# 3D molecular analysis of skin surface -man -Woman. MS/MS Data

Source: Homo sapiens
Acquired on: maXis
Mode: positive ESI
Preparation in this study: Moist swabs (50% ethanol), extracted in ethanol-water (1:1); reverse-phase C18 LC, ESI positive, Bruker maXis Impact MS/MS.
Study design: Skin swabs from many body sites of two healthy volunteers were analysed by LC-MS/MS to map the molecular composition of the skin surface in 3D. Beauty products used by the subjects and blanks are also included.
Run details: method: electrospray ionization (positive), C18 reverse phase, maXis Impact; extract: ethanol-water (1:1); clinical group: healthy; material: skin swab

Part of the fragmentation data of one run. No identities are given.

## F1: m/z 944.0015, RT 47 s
above 50% of base peak at m/z 943.990.
15-50% at m/z 332.793 / 363.345 / 562.759 / 749.715 / 873.236 / 924.101 / 931.771.
4-15% at m/z 362.833 / 789.013.

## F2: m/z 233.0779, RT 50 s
above 50% of base peak at m/z 233.080.
15-50% at m/z 136.080 / 175.147 / 185.050 / 190.969 / 192.969 / 212.962 / 215.043.

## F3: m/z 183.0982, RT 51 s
above 50% of base peak at m/z 183.102.
15-50% at m/z 91.921 / 95.083 / 97.968 / 98.959 / 99.969 / 110.040 / 114.958 / 117.982 / 124.040 / 140.960 / 140.997 / 141.956 / 156.138 / 159.830 / 159.966.
4-15% at m/z 142.037.

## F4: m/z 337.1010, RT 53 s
above 50% of base peak at m/z 337.103.
15-50% at m/z 187.932 / 223.127 / 244.978 / 294.736 / 295.978 / 303.296 / 313.216 / 319.186.
4-15% at m/z 196.774.

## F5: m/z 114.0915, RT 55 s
above 50% of base peak at m/z 114.092.
15-50% at m/z 110.514.
4-15% at m/z 97.077.

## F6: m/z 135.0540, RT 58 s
above 50% of base peak at m/z 98.959 / 100.935 / 116.109 / 125.017.

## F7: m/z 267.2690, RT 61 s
above 50% of base peak at m/z 133.088 / 137.141 / 145.128 / 146.903 / 157.082 / 202.912 / 213.127 / 241.987 / 251.232 / 254.901 / 265.140.
15-50% at m/z 159.871.
4-15% at m/z 221.018 / 241.755.

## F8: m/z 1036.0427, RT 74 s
above 50% of base peak at m/z 267.113 / 943.995.
15-50% at m/z 547.819 / 689.758 / 775.435 / 848.771 / 850.546 / 850.894 / 859.409 / 860.407 / 865.845 / 890.024 / 892.044 / 893.935 / 899.490 / 927.516 / 936.039 / 944.997 / 947.412 / 1021.920.
4-15% at m/z 761.383 / 839.968 / 944.914.

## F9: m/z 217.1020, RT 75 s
above 50% of base peak at m/z 217.101.
4-15% at m/z 188.090.

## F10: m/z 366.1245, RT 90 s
above 50% of base peak at m/z 128.868 / 206.063 / 267.279 / 294.883.
15-50% at m/z 321.895.

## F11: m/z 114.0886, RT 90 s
above 50% of base peak at m/z 114.091.
15-50% at m/z 113.027 / 113.071.
4-15% at m/z 114.138.

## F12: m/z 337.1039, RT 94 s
above 50% of base peak at m/z 337.102.
15-50% at m/z 173.012 / 199.024 / 224.091 / 287.888 / 289.931.
4-15% at m/z 187.000 / 242.108 / 335.129 / 335.166 / 335.191.

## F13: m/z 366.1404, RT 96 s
above 50% of base peak at m/z 194.121 / 196.131 / 234.982 / 235.031 / 298.858 / 310.990 / 313.248 / 321.213 / 341.253 / 366.144.
15-50% at m/z 144.006 / 263.121.

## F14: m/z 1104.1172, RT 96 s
above 50% of base peak at m/z 183.103.
15-50% at m/z 265.139 / 780.920 / 911.341 / 929.547 / 943.990 / 958.230.
4-15% at m/z 242.089 / 387.410.
below 4% at m/z 1031.412.

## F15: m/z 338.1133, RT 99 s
above 50% of base peak at m/z 129.012 / 183.098 / 263.011 / 265.130 / 274.051.

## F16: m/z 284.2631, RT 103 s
above 50% of base peak at m/z 89.897 / 130.996 / 140.922 / 225.261 / 243.236 / 256.856 / 266.265 / 275.235 / 282.109 / 282.269.
15-50% at m/z 177.163 / 244.953 / 260.997 / 268.057.
4-15% at m/z 108.032 / 236.174 / 251.275.

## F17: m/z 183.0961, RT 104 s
above 50% of base peak at m/z 183.098.
15-50% at m/z 97.968 / 141.960 / 154.991 / 167.103 / 173.941 / 181.079.
4-15% at m/z 106.103 / 123.085 / 128.933 / 143.960 / 144.989 / 159.968.

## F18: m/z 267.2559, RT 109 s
above 50% of base peak at m/z 95.082 / 105.072 / 139.071 / 189.099 / 199.254 / 221.178 / 236.994 / 265.139.
15-50% at m/z 223.246.

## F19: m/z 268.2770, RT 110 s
above 50% of base peak at m/z 95.087 / 139.113 / 207.092 / 249.182.
15-50% at m/z 242.895 / 266.145.

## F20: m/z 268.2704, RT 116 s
above 50% of base peak at m/z 235.932 / 253.220.
15-50% at m/z 183.093.
4-15% at m/z 134.068 / 240.902.

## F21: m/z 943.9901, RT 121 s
above 50% of base peak at m/z 944.004.
15-50% at m/z 271.956 / 285.162 / 514.810 / 566.431 / 587.943 / 609.074 / 658.858 / 689.825.
4-15% at m/z 607.822.
below 4% at m/z 755.047.

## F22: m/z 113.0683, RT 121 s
above 50% of base peak at m/z 95.083 / 96.011.

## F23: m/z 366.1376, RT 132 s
above 50% of base peak at m/z 279.105 / 302.163 / 325.752 / 330.037 / 359.258 / 362.957.
15-50% at m/z 321.160 / 350.269.
4-15% at m/z 147.890 / 344.714 / 354.037.

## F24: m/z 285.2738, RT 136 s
above 50% of base peak at m/z 285.276.
15-50% at m/z 91.920 / 112.123 / 139.125 / 149.131 / 167.144 / 181.159 / 195.166 / 215.190 / 225.156 / 226.095 / 231.932 / 237.196 / 240.179 / 245.976 / 247.223 / 260.988 / 264.013 / 267.201 / 283.093.
4-15% at m/z 157.137 / 197.986 / 252.249 / 283.156.
below 4% at m/z 161.865 / 201.976.

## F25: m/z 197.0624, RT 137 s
above 50% of base peak at m/z 88.935 / 107.070 / 111.067 / 163.075 / 178.086 / 180.953 / 181.087 / 195.137.
15-50% at m/z 174.976.

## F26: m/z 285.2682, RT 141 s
above 50% of base peak at m/z 115.009 / 135.119 / 149.109 / 153.136 / 157.015 / 169.193 / 181.071 / 181.103 / 193.988 / 210.974 / 243.929 / 244.990 / 283.153.
15-50% at m/z 131.160 / 247.245.
4-15% at m/z 240.044.

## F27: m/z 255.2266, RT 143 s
above 50% of base peak at m/z 95.052 / 115.069 / 117.093 / 142.906 / 169.196 / 172.079 / 174.064 / 210.001 / 211.943 / 215.204 / 236.976 / 237.218 / 237.942 / 239.153 / 247.968 / 253.115.
15-50% at m/z 209.865 / 214.991 / 234.939 / 236.014 / 236.942 / 237.242.
4-15% at m/z 244.084.

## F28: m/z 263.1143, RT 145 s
above 50% of base peak at m/z 174.989 / 261.105.
15-50% at m/z 77.991 / 112.074 / 115.039 / 130.996 / 150.998 / 186.921 / 261.130.
4-15% at m/z 151.015.

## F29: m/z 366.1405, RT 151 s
above 50% of base peak at m/z 366.140.
15-50% at m/z 164.921 / 211.061 / 241.152 / 255.022 / 300.057 / 323.221 / 325.016 / 325.892 / 331.768 / 350.768.
4-15% at m/z 157.189 / 234.041.

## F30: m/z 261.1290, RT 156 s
above 50% of base peak at m/z 169.092 / 173.041 / 216.160 / 223.098 / 241.022 / 242.973.
15-50% at m/z 91.933 / 237.939.

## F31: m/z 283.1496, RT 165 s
above 50% of base peak at m/z 283.149.
15-50% at m/z 125.091 / 163.149 / 166.008 / 179.102 / 207.103 / 209.122 / 210.067 / 210.760 / 215.201 / 223.091 / 233.219 / 243.236 / 263.085 / 281.100 / 281.133.
4-15% at m/z 126.891 / 178.160 / 253.084.
below 4% at m/z 160.912.

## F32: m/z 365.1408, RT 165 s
above 50% of base peak at m/z 186.054 / 241.090 / 251.181 / 305.253 / 313.216 / 320.357 / 325.683 / 363.025.
15-50% at m/z 208.955 / 345.760.
4-15% at m/z 288.222.

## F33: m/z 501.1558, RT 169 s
above 50% of base peak at m/z 501.158.
15-50% at m/z 181.046 / 207.072 / 240.093 / 267.156 / 283.153 / 321.652 / 477.684.
4-15% at m/z 122.097 / 123.080 / 163.065 / 169.051 / 169.079 / 183.028 / 185.083 / 192.033 / 244.993 / 258.969 / 269.065 / 271.083 / 285.122 / 295.044 / 309.129 / 311.900 / 325.102 / 350.906 / 355.015 / 360.115 / 364.228 / 393.009 / 399.062 / 428.849 / 431.243 / 457.155 / 497.002 / 499.193.

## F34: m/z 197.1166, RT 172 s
above 50% of base peak at m/z 140.042 / 155.075 / 175.116 / 178.112 / 179.107 / 189.071 / 195.092.
15-50% at m/z 87.863 / 103.057 / 125.017 / 133.088 / 137.064 / 139.066 / 149.057 / 151.035 / 157.139 / 158.006 / 181.084 / 181.202 / 195.033 / 195.126.
4-15% at m/z 74.916 / 145.838 / 156.118.

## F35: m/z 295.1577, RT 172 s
above 50% of base peak at m/z 91.032 / 98.973 / 106.035 / 147.038 / 182.998 / 188.041 / 193.135 / 202.101 / 206.142 / 209.989 / 211.075 / 227.960 / 227.996 / 235.122 / 237.067 / 239.162 / 239.227 / 239.261 / 241.077 / 252.970 / 255.133 / 255.999 / 257.140 / 257.249 / 259.078 / 271.093 / 273.109 / 274.004 / 277.130 / 279.181 / 289.057 / 293.110 / 293.188.
15-50% at m/z 215.035 / 275.248.

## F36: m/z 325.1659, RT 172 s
above 50% of base peak at m/z 161.149 / 267.269 / 285.277.
15-50% at m/z 123.113 / 133.067 / 133.090 / 138.970 / 149.133 / 154.058 / 175.042 / 199.150 / 216.971 / 222.046 / 237.218 / 251.235 / 275.254 / 285.317 / 286.286 / 287.135 / 287.965 / 303.299 / 307.151 / 308.143 / 318.973 / 322.741 / 323.106 / 323.142 / 325.161.
4-15% at m/z 164.946.

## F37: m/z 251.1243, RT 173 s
above 50% of base peak at m/z 251.125.
15-50% at m/z 93.060 / 112.087 / 128.060 / 155.008 / 165.056 / 173.086 / 184.061 / 211.978 / 212.030 / 225.847 / 228.917 / 249.112.
4-15% at m/z 113.962 / 144.960 / 156.014 / 187.043 / 209.030 / 210.994 / 211.092 / 215.149 / 221.119 / 239.024.
below 4% at m/z 205.007 / 212.161.

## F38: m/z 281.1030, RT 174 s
above 50% of base peak at m/z 87.943 / 122.163 / 125.017 / 127.037 / 135.098 / 152.052 / 152.823 / 153.094 / 155.016 / 158.039 / 182.977 / 184.099 / 185.078 / 189.052 / 189.170 / 207.038 / 211.078 / 221.083 / 223.053 / 236.109 / 262.027 / 263.088 / 265.138 / 266.145 / 279.135.
15-50% at m/z 139.073 / 169.126 / 187.068 / 205.083 / 211.804 / 223.889 / 224.061 / 233.143 / 239.058.
4-15% at m/z 265.989.

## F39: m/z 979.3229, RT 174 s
above 50% of base peak at m/z 501.160 / 502.156.
15-50% at m/z 111.050 / 219.052 / 308.923 / 311.043 / 329.061 / 341.054 / 359.039 / 390.967 / 396.164 / 413.050 / 491.158 / 503.165 / 503.190 / 513.180 / 533.979 / 612.128 / 633.210 / 847.199 / 892.245 / 931.179.
4-15% at m/z 258.028 / 317.124 / 409.184 / 411.373 / 490.959 / 500.478 / 503.760 / 507.000 / 510.258 / 526.234 / 531.168 / 641.118 / 663.089 / 718.171.

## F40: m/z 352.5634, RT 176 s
above 50% of base peak at m/z 183.096 / 209.082 / 219.043 / 225.982 / 227.991 / 229.095 / 230.099 / 233.950 / 265.062 / 270.056 / 293.184 / 297.044 / 298.181 / 305.146 / 309.105 / 312.055 / 314.083 / 331.210 / 333.140 / 333.303 / 334.136 / 350.204.
15-50% at m/z 153.817 / 184.102 / 209.978 / 222.121 / 268.974 / 313.061 / 313.752 / 329.268.
4-15% at m/z 160.186.
